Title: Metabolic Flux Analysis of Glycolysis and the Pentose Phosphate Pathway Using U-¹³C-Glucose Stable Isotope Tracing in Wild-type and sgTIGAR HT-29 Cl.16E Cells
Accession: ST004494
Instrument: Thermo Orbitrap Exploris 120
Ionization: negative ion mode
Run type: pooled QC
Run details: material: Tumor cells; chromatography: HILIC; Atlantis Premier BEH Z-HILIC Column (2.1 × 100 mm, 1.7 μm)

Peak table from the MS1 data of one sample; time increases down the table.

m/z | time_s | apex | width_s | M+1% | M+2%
535.3152 | 33 | 2.6e5 | 2 | - | -
301.2021 | 33 | 2.4e5 | 1 | - | -
408.2239 | 33 | 2.3e5 | 1 | - | -
751.4039 | 33 | 2.3e5 | 2 | - | -
487.3058 | 33 | 2.2e5 | 1 | - | -
740.4924 | 33 | 2.1e5 | 2 | - | -
651.3597 | 33 | 2.1e5 | 1 | - | -
725.4322 | 33 | 2.0e5 | 2 | - | -
409.2358 | 33 | 2.0e5 | 2 | - | -
183.1027 | 33 | 2.0e5 | 1 | - | -
398.2660 | 33 | 1.9e5 | 1 | - | -
483.1696 | 33 | 1.8e5 | 1 | - | -
560.2971 | 33 | 1.8e5 | 2 | - | -
74.0070 | 33 | 1.0e6 | 2 | - | -
333.0915 | 33 | 9.7e5 | 1 | 16 | -
711.3809 | 33 | 4.0e5 | 2 | - | -
777.4496 | 33 | 3.7e5 | 2 | 39 | -
232.9754 | 33 | 2.6e5 | 6 | - | -
163.0765 | 33 | 2.2e5 | 1 | - | -
171.0598 | 33 | 1.9e5 | 1 | - | -
264.1581 | 33 | 1.9e5 | 1 | - | -
289.1017 | 34 | 1.5e6 | 2 | 19 | -
418.0690 | 34 | 1.2e6 | 1 | 17 | -
188.0387 | 34 | 5.8e5 | 2 | - | -
171.1027 | 34 | 5.8e5 | 3 | - | -
751.4337 | 34 | 3.5e5 | 2 | - | -
415.0946 | 34 | 4.1e5 | 1 | - | -
85.0043 | 34 | 3.4e5 | 32 | - | -
201.0255 | 35 | 4.3e5 | 56 | 17 | 20
188.9863 | 35 | 3.4e5 | 2 | - | -
101.9809 | 35 | 1.9e5 | 4 | - | -
95.0251 | 37 | 2.2e5 | 3 | - | -
168.9894 | 39 | 1.1e6 | 1 | - | -
168.9894 | 44 | 1.2e6 | 3 | - | -
143.9915 | 44 | 2.9e5 | 15 | - | -
115.0765 | 46 | 2.7e5 | 7 | - | -
168.9894 | 48 | 1.2e6 | 3 | - | -
101.0608 | 48 | 4.3e5 | 17 | - | -
182.0459 | 49 | 5.9e5 | 6 | - | -
111.0200 | 50 | 2.3e5 | 2 | - | -
168.9894 | 51 | 1.2e6 | 4 | - | -
371.0594 | 51 | 5.8e5 | 14 | - | -
129.0558 | 52 | 9.8e5 | 8 | 8 | -
134.8947 | 53 | 3.0e5 | 7 | - | -
168.9894 | 53 | 1.2e6 | 3 | - | -
165.0782 | 53 | 2.9e5 | 6 | 11 | -
143.9914 | 55 | 3.1e5 | 1 | - | -
80.9652 | 55 | 3.0e5 | 3 | - | -
112.0517 | 55 | 3.8e5 | 3 | - | -
122.0611 | 56 | 2.2e5 | 1 | - | -
142.0874 | 56 | 3.1e5 | 9 | - | -
101.0608 | 56 | 2.8e5 | 7 | - | -
122.0612 | 57 | 3.9e5 | 1 | - | -
168.9894 | 58 | 1.2e6 | 4 | - | -
143.9915 | 58 | 3.2e5 | 4 | - | -
73.0295 | 58 | 2.9e5 | 3 | - | -
112.0517 | 58 | 4.0e5 | 2 | - | -
138.0561 | 58 | 5.8e5 | 4 | 8 | -
119.9470 | 59 | 3.5e5 | 30 | - | -
122.0612 | 59 | 3.4e5 | 2 | 9 | -
168.9894 | 60 | 1.2e6 | 2 | - | -
116.9286 | 60 | 7.2e5 | 27 | - | -
143.9914 | 60 | 3.2e5 | 2 | - | -
73.0295 | 61 | 2.7e5 | 1 | - | -
112.0517 | 61 | 3.6e5 | 1 | - | -
116.9286 | 62 | 6.6e5 | 11 | - | -
134.8947 | 63 | 2.8e5 | 5 | - | -
168.9894 | 63 | 1.2e6 | 2 | - | -
139.0765 | 64 | 5.3e5 | 1 | - | -
112.0517 | 64 | 4.0e5 | 1 | - | -
457.0340 | 64 | 2.9e5 | 10 | - | -
162.0772 | 65 | 3.2e5 | 2 | - | -
139.0765 | 65 | 9.6e5 | 3 | 10 | -
268.0439 | 65 | 7.1e5 | 5 | 11 | -
290.0258 | 65 | 2.4e5 | 5 | 11 | -
375.0308 | 65 | 8.6e5 | 10 | - | -
101.0608 | 66 | 1.8e6 | 8 | - | -
438.0265 | 66 | 5.5e5 | 10 | - | -
168.0666 | 66 | 5.0e5 | 5 | - | -
162.0772 | 66 | 3.5e5 | 3 | - | -
287.0513 | 66 | 3.2e5 | 5 | 12 | -
205.0482 | 66 | 2.0e5 | 4 | - | -
355.0447 | 66 | 3.3e5 | 9 | 24 | -
376.0342 | 66 | 1.9e5 | 10 | - | -
134.8947 | 66 | 3.0e5 | 6 | - | -
112.0517 | 67 | 4.1e5 | 2 | - | -
73.0295 | 67 | 3.3e5 | 11 | - | -
354.0523 | 67 | 1.4e6 | 10 | - | -
150.0561 | 67 | 2.4e5 | 4 | - | -
139.0765 | 67 | 7.3e5 | 3 | - | -
119.9470 | 68 | 3.3e5 | 2 | - | -
119.9470 | 69 | 3.2e5 | 1 | - | -
143.9915 | 69 | 3.0e5 | 4 | - | -
168.9894 | 70 | 1.2e6 | 2 | - | -
246.0078 | 70 | 2.3e5 | 4 | 13 | -
143.9915 | 71 | 3.3e5 | 2 | - | -
119.9470 | 72 | 3.8e5 | 3 | - | -
134.0473 | 73 | 1.0e6 | 3 | 8 | -
168.9894 | 74 | 1.1e6 | 10 | - | -
119.9470 | 74 | 3.7e5 | 4 | - | -
73.0295 | 74 | 2.6e5 | 5 | - | -
128.0717 | 75 | 1.9e5 | 7 | - | -
266.0895 | 75 | 3.4e5 | 6 | - | -
112.0517 | 76 | 3.6e5 | 4 | - | -
134.8947 | 76 | 2.5e5 | 6 | - | -
143.9915 | 77 | 3.6e5 | 2 | - | -
73.0295 | 78 | 2.7e5 | 3 | - | -
248.0234 | 78 | 2.3e5 | 4 | 10 | -
522.2838 | 78 | 5.6e5 | 46 | - | -
143.9915 | 78 | 3.5e5 | 6 | - | -
101.0608 | 78 | 2.6e5 | 2 | - | -
112.0517 | 80 | 3.7e5 | 3 | - | -
119.9470 | 80 | 3.5e5 | 9 | - | -
211.8826 | 80 | 3.3e5 | 2 | - | -
202.1085 | 83 | 3.1e5 | 9 | 11 | -
112.0516 | 84 | 3.8e5 | 1 | - | -
325.0654 | 84 | 2.2e5 | 5 | - | -
111.0200 | 84 | 1.9e5 | 2 | - | -
168.9894 | 84 | 1.2e6 | 2 | - | -
244.0656 | 84 | 2.7e5 | 4 | 14 | -
116.9286 | 84 | 6.6e5 | 19 | - | -
279.0390 | 84 | 6.0e5 | 5 | 11 | 37
248.0790 | 84 | 5.1e5 | 5 | 16 | 14
200.0564 | 84 | 3.8e5 | 4 | 9 | -
306.0579 | 84 | 4.0e5 | 4 | 11 | -
597.3047 | 85 | 5.6e5 | 38 | - | -
73.0295 | 85 | 2.5e5 | 3 | - | -
111.0200 | 85 | 2.2e5 | 3 | - | -
168.9894 | 86 | 1.0e6 | 1 | - | -
143.9914 | 86 | 3.6e5 | 3 | - | -
73.0295 | 86 | 2.4e5 | 2 | - | -
87.0451 | 86 | 2.3e5 | 11 | - | -
126.9050 | 86 | 1.9e5 | 2 | - | -
121.0295 | 86 | 7.3e5 | 1 | - | -
168.9894 | 87 | 1.1e6 | 5 | - | -
71.0139 | 87 | 1.9e5 | 2 | - | -
119.9470 | 87 | 3.1e5 | 3 | - | -
190.0370 | 87 | 2.6e5 | 5 | - | -
494.2525 | 87 | 2.0e5 | 37 | - | -
223.0202 | 88 | 1.9e5 | 53 | - | -
112.0517 | 88 | 1.1e6 | 5 | 4 | -
305.0231 | 88 | 2.6e5 | 60 | - | -
121.0295 | 88 | 9.8e5 | 2 | 8 | -
83.0251 | 89 | 7.0e5 | 1 | - | -
192.0666 | 89 | 3.5e5 | 8 | - | -
110.9758 | 89 | 2.1e5 | 3 | - | -
83.0251 | 90 | 7.7e5 | 2 | 4 | -
119.9470 | 90 | 3.1e5 | 4 | - | -
195.0874 | 91 | 5.8e5 | 1 | - | -
101.0608 | 91 | 5.6e5 | 6 | - | -
201.0255 | 91 | 4.2e5 | 4 | - | -
143.9915 | 91 | 4.0e5 | 5 | - | -
73.0295 | 91 | 2.6e5 | 2 | - | -
85.0043 | 91 | 2.5e5 | 3 | - | -
116.9286 | 92 | 5.2e5 | 4 | - | -
73.0295 | 92 | 2.5e5 | 2 | - | -
195.0874 | 92 | 8.5e5 | 3 | 8 | -
143.9915 | 93 | 3.8e5 | 2 | - | -
234.9915 | 93 | 3.1e5 | 4 | 8 | -
209.0456 | 93 | 2.6e5 | 4 | 10 | -
135.0663 | 93 | 2.1e5 | 3 | - | -
83.0251 | 93 | 2.2e5 | 2 | - | -
231.9434 | 94 | 4.3e5 | 1 | - | -
134.8947 | 94 | 3.6e5 | 1 | - | -
217.8782 | 95 | 2.7e5 | 2 | - | -
168.9894 | 95 | 1.3e6 | 4 | - | -
748.0130 | 95 | 3.6e5 | 4 | - | -
773.7569 | 95 | 3.5e5 | 4 | - | -
927.7380 | 95 | 2.9e5 | 3 | - | -
115.9207 | 95 | 3.9e5 | 3 | - | -
832.9906 | 95 | 3.7e5 | 4 | 19 | 17
603.8018 | 95 | 2.9e5 | 4 | - | -
911.7640 | 95 | 2.4e5 | 3 | - | -
161.9136 | 96 | 1.5e6 | 2 | - | -
647.0613 | 96 | 6.0e5 | 4 | 14 | 8
240.9021 | 96 | 4.9e5 | 3 | - | -
826.7866 | 96 | 3.8e5 | 3 | - | -
213.9165 | 96 | 3.7e5 | 3 | - | -
249.8920 | 96 | 3.6e5 | 3 | - | -
901.9940 | 96 | 3.6e5 | 4 | 18 | -
858.7342 | 96 | 2.8e5 | 3 | - | -
518.8241 | 96 | 2.5e5 | 3 | - | -
136.8917 | 96 | 2.3e5 | 4 | - | -
203.0823 | 96 | 2.2e5 | 3 | - | -
231.9435 | 96 | 1.7e6 | 4 | - | -
152.9114 | 96 | 1.6e6 | 2 | - | -
225.9266 | 96 | 1.2e6 | 4 | - | -
502.8503 | 96 | 8.2e5 | 4 | - | -
688.7792 | 96 | 3.4e5 | 4 | - | -
73.0295 | 96 | 2.9e5 | 6 | - | -
208.1190 | 96 | 2.4e5 | 5 | - | -
571.8538 | 96 | 1.4e6 | 4 | - | -
587.8278 | 96 | 1.0e6 | 4 | - | -
316.9211 | 96 | 9.4e5 | 4 | - | -
672.8054 | 96 | 8.6e5 | 4 | - | -
197.9064 | 96 | 7.4e5 | 3 | - | -
741.8090 | 96 | 7.1e5 | 4 | - | -
757.7827 | 96 | 7.0e5 | 3 | - | -
732.0389 | 96 | 6.6e5 | 4 | 16 | -
241.8990 | 96 | 5.3e5 | 3 | - | -
203.0866 | 96 | 5.2e5 | 4 | - | -
106.9184 | 96 | 5.2e5 | 3 | - | -
195.9060 | 96 | 4.7e5 | 3 | - | -
199.9017 | 96 | 4.5e5 | 3 | - | -
663.0353 | 96 | 2.9e5 | 4 | 19 | -
986.9712 | 96 | 2.4e5 | 3 | 29 | -
486.8763 | 97 | 1.6e6 | 4 | - | -
656.8315 | 97 | 9.4e5 | 4 | - | -
202.0788 | 97 | 9.0e5 | 4 | - | -
417.8726 | 97 | 5.8e5 | 4 | - | -
817.0166 | 97 | 5.1e5 | 4 | - | -
842.7604 | 97 | 5.0e5 | 3 | - | -
562.0837 | 97 | 2.5e5 | 4 | - | -
1002.9452 | 97 | 2.2e5 | 4 | - | -
161.9136 | 97 | 9.5e5 | 2 | - | -
917.9681 | 97 | 2.9e5 | 4 | - | -
85.0043 | 97 | 2.3e5 | 4 | - | -
334.9780 | 97 | 1.2e6 | 2 | - | -
101.0608 | 97 | 9.0e5 | 6 | 7 | -
336.9734 | 97 | 4.9e5 | 2 | - | -
201.0255 | 98 | 4.8e5 | 6 | - | -
335.9758 | 98 | 2.1e5 | 2 | - | -
217.8782 | 98 | 2.8e5 | 2 | - | -
143.9914 | 98 | 2.2e5 | 2 | - | -
134.0472 | 98 | 1.9e5 | 25 | - | -
85.0295 | 99 | 2.9e5 | 4 | - | -
129.0194 | 99 | 2.1e5 | 3 | - | -
85.0043 | 100 | 2.6e5 | 5 | - | -
329.1232 | 100 | 2.8e5 | 4 | 18 | -
400.0354 | 100 | 1.9e5 | 4 | 16 | 38
110.9812 | 100 | 1.9e5 | 2 | - | -
158.0823 | 100 | 3.2e5 | 7 | - | -
73.0295 | 100 | 2.2e5 | 2 | - | -
238.0446 | 101 | 1.0e6 | 5 | 9 | -
153.0670 | 101 | 1.1e6 | 5 | 8 | -
235.0700 | 101 | 8.7e5 | 5 | 10 | -
112.0517 | 102 | 3.8e5 | 2 | - | -
73.0295 | 102 | 2.1e5 | 6 | - | -
110.9812 | 102 | 2.0e5 | 3 | - | -
112.0517 | 104 | 3.7e5 | 2 | - | -
119.9470 | 105 | 3.1e5 | 7 | - | -
101.0608 | 105 | 2.3e5 | 6 | - | -
119.9470 | 106 | 3.2e5 | 2 | - | -
112.0517 | 106 | 4.0e5 | 5 | - | -
143.9915 | 107 | 4.6e5 | 4 | - | -
168.9894 | 109 | 9.2e5 | 10 | - | -
119.9470 | 109 | 2.9e5 | 14 | - | -
85.0043 | 109 | 2.7e5 | 13 | - | -
112.0517 | 111 | 3.8e5 | 3 | - | -
236.0037 | 111 | 2.3e5 | 4 | - | -
136.0074 | 111 | 4.5e5 | 4 | 4 | 6
163.0183 | 112 | 5.4e5 | 4 | - | -
247.9959 | 112 | 1.9e5 | 4 | - | -
101.0608 | 113 | 2.3e5 | 2 | - | -
112.0517 | 113 | 3.8e5 | 4 | - | -
87.0451 | 113 | 2.0e5 | 4 | - | -
143.9915 | 114 | 4.6e5 | 6 | 3 | -
186.1136 | 115 | 1.1e6 | 4 | 10 | -
217.0030 | 115 | 7.1e5 | 13 | - | -
143.9914 | 116 | 4.8e5 | 1 | - | -
85.0043 | 117 | 3.1e5 | 3 | - | -
117.0557 | 117 | 2.1e5 | 4 | - | -
112.0517 | 117 | 3.8e5 | 2 | - | -
217.0030 | 119 | 8.7e5 | 5 | - | -
143.9915 | 120 | 4.9e5 | 3 | - | -
352.0511 | 120 | 3.0e5 | 4 | - | -
267.0735 | 120 | 1.8e6 | 4 | 14 | -
272.0903 | 120 | 4.8e5 | 4 | 22 | -
349.0765 | 120 | 3.2e5 | 4 | 17 | -
112.0517 | 121 | 3.5e5 | 4 | - | -
85.0043 | 121 | 3.8e5 | 2 | - | -
203.0231 | 123 | 2.1e5 | 9 | - | -
143.9915 | 123 | 5.6e5 | 4 | - | -
112.0517 | 123 | 3.6e5 | 3 | 7 | -
234.9758 | 124 | 4.4e5 | 29 | - | -
119.9470 | 125 | 2.3e5 | 10 | - | -
217.0030 | 125 | 1.0e6 | 5 | - | -
85.0043 | 126 | 5.1e5 | 4 | - | -
168.9894 | 126 | 6.4e5 | 3 | - | -
143.9915 | 126 | 5.6e5 | 2 | - | -
201.0255 | 126 | 1.4e6 | 58 | 13 | -
283.0286 | 126 | 1.9e5 | 17 | - | -
112.0517 | 126 | 3.4e5 | 2 | - | -
223.0201 | 126 | 2.9e5 | 27 | - | -
305.0231 | 127 | 4.5e5 | 27 | - | -
387.0262 | 127 | 3.2e5 | 26 | - | -
143.9915 | 128 | 5.6e5 | 4 | 3 | -
157.0618 | 129 | 2.1e5 | 3 | - | -
492.0841 | 130 | 2.6e5 | 3 | - | -
130.0510 | 130 | 7.5e5 | 2 | - | -
72.0091 | 130 | 4.5e5 | 1 | - | -
130.0510 | 131 | 9.6e5 | 2 | - | -
112.0517 | 131 | 4.4e5 | 7 | - | -
597.1419 | 131 | 3.6e5 | 6 | 31 | -
144.0666 | 131 | 2.8e5 | 4 | - | -
128.0353 | 131 | 2.3e5 | 28 | - | -
86.0247 | 131 | 2.0e5 | 4 | - | -
515.1388 | 131 | 8.5e5 | 6 | 23 | -
116.9286 | 131 | 4.7e5 | 15 | - | -
158.0459 | 131 | 3.6e5 | 5 | - | -
72.0091 | 131 | 1.3e6 | 2 | - | -
218.1034 | 131 | 4.5e5 | 4 | 14 | -
306.0834 | 131 | 4.1e5 | 6 | 13 | -
157.0619 | 131 | 3.5e5 | 3 | - | -
784.2025 | 131 | 1.8e5 | 5 | 31 | -
168.9894 | 132 | 7.8e5 | 8 | - | -
367.1065 | 132 | 7.2e5 | 4 | 19 | -
203.0866 | 132 | 3.7e5 | 5 | - | -
84.0455 | 132 | 3.2e5 | 5 | - | -
160.9355 | 132 | 3.1e5 | 14 | - | -
445.0915 | 132 | 2.9e5 | 4 | - | -
636.1704 | 132 | 2.8e5 | 4 | 42 | -
103.0401 | 132 | 2.8e5 | 4 | - | -
518.1133 | 132 | 2.4e5 | 5 | 23 | -
286.1409 | 132 | 2.2e5 | 4 | - | -
550.1492 | 132 | 2.2e5 | 3 | - | -
329.0926 | 132 | 2.1e5 | 4 | - | -
143.0462 | 132 | 1.0e6 | 3 | 7 | -
702.1996 | 132 | 3.9e5 | 4 | 35 | 9
725.2543 | 132 | 3.0e5 | 3 | 46 | -
554.1674 | 132 | 2.3e5 | 4 | 45 | -
340.0335 | 132 | 2.3e5 | 5 | - | -
101.0608 | 132 | 2.1e5 | 47 | - | -
433.1356 | 132 | 1.4e6 | 5 | 23 | 3
538.1936 | 132 | 1.2e6 | 3 | 27 | -
620.1965 | 132 | 9.0e5 | 4 | 30 | 9
222.0303 | 132 | 8.4e5 | 6 | 10 | 43
120.0316 | 132 | 2.9e5 | 71 | - | -
165.0690 | 132 | 2.7e5 | 4 | - | -
705.1742 | 132 | 2.1e5 | 4 | 37 | -
427.1186 | 132 | 1.9e5 | 4 | 35 | -
233.0779 | 133 | 1.5e6 | 3 | 10 | -
269.0546 | 133 | 1.2e6 | 3 | 11 | 38
115.0401 | 133 | 6.1e5 | 3 | - | -
807.2576 | 133 | 3.0e5 | 3 | - | -
158.9391 | 133 | 2.3e5 | 11 | - | -
493.1443 | 133 | 2.3e5 | 5 | 40 | 19
598.2022 | 133 | 2.2e5 | 4 | - | -
718.1737 | 133 | 2.0e5 | 5 | - | -
531.1128 | 133 | 1.9e5 | 6 | - | -
409.0912 | 133 | 1.8e5 | 4 | - | -
202.0788 | 133 | 7.1e5 | 5 | 17 | -
280.0125 | 133 | 2.5e5 | 5 | 17 | -
391.1251 | 133 | 2.3e5 | 5 | - | -
446.0886 | 133 | 2.1e5 | 4 | - | -
411.1412 | 133 | 3.5e5 | 4 | - | -
134.8947 | 133 | 2.4e5 | 4 | - | -
247.0781 | 133 | 5.4e5 | 6 | - | -
322.0609 | 133 | 3.0e5 | 6 | - | -
85.0043 | 134 | 4.9e5 | 10 | - | -
328.0779 | 134 | 2.9e5 | 8 | 17 | -
143.9915 | 135 | 2.3e5 | 2 | - | -
410.0809 | 135 | 3.6e5 | 4 | - | -
492.0841 | 135 | 2.6e5 | 3 | - | -
112.0517 | 136 | 3.8e5 | 3 | - | -
305.0231 | 136 | 2.2e5 | 3 | - | -
143.9915 | 136 | 3.3e5 | 2 | - | -
168.9893 | 137 | 6.3e5 | 2 | - | -
399.1513 | 138 | 1.8e5 | 4 | - | -
317.1483 | 138 | 9.9e5 | 4 | 18 | -
209.1547 | 138 | 6.1e5 | 2 | - | -
244.9850 | 138 | 2.9e5 | 3 | - | -
243.0622 | 139 | 6.0e5 | 3 | 11 | -
364.2817 | 139 | 4.9e5 | 2 | 20 | -
70.0299 | 139 | 1.9e5 | 4 | - | -
208.0649 | 139 | 1.2e6 | 4 | 9 | 5
209.1547 | 139 | 6.0e5 | 4 | 18 | -
160.0074 | 139 | 4.4e5 | 4 | - | -
132.0916 | 139 | 3.4e5 | 4 | - | -
293.1755 | 139 | 2.3e5 | 6 | 22 | -
134.0472 | 139 | 2.2e5 | 17 | - | -
116.0176 | 139 | 1.9e5 | 4 | - | -
449.1938 | 139 | 1.8e5 | 4 | - | -
272.0990 | 139 | 5.6e5 | 5 | 11 | -
378.1204 | 139 | 4.0e5 | 4 | - | -
441.1532 | 139 | 2.1e5 | 4 | - | -
365.1669 | 140 | 1.0e6 | 4 | - | -
447.1701 | 140 | 8.1e5 | 5 | 21 | -
436.2405 | 140 | 5.5e5 | 3 | 25 | -
377.1227 | 140 | 2.4e5 | 4 | - | -
359.1500 | 140 | 2.4e5 | 4 | 34 | -
307.0472 | 140 | 2.3e5 | 5 | - | -
425.1756 | 140 | 2.3e5 | 5 | - | -
249.1357 | 140 | 2.1e5 | 4 | - | -
246.0282 | 140 | 2.0e5 | 5 | - | -
463.1440 | 140 | 1.9e5 | 4 | 25 | -
616.2203 | 140 | 1.8e5 | 4 | 28 | -
202.0788 | 140 | 8.9e5 | 4 | 15 | -
518.2435 | 140 | 6.8e5 | 3 | 19 | -
600.2467 | 140 | 4.2e5 | 4 | 27 | -
288.0766 | 140 | 4.0e5 | 6 | - | -
534.2174 | 140 | 2.3e5 | 3 | 29 | -
545.1471 | 140 | 1.8e5 | 3 | - | -
532.1477 | 140 | 1.8e5 | 4 | - | -
299.1379 | 140 | 4.4e5 | 4 | - | -
85.0043 | 140 | 4.2e5 | 5 | - | -
294.0935 | 140 | 2.9e5 | 7 | - | -
290.1610 | 140 | 2.0e5 | 4 | - | -
190.0430 | 140 | 1.8e5 | 5 | - | -
313.0976 | 140 | 5.1e5 | 4 | 16 | -
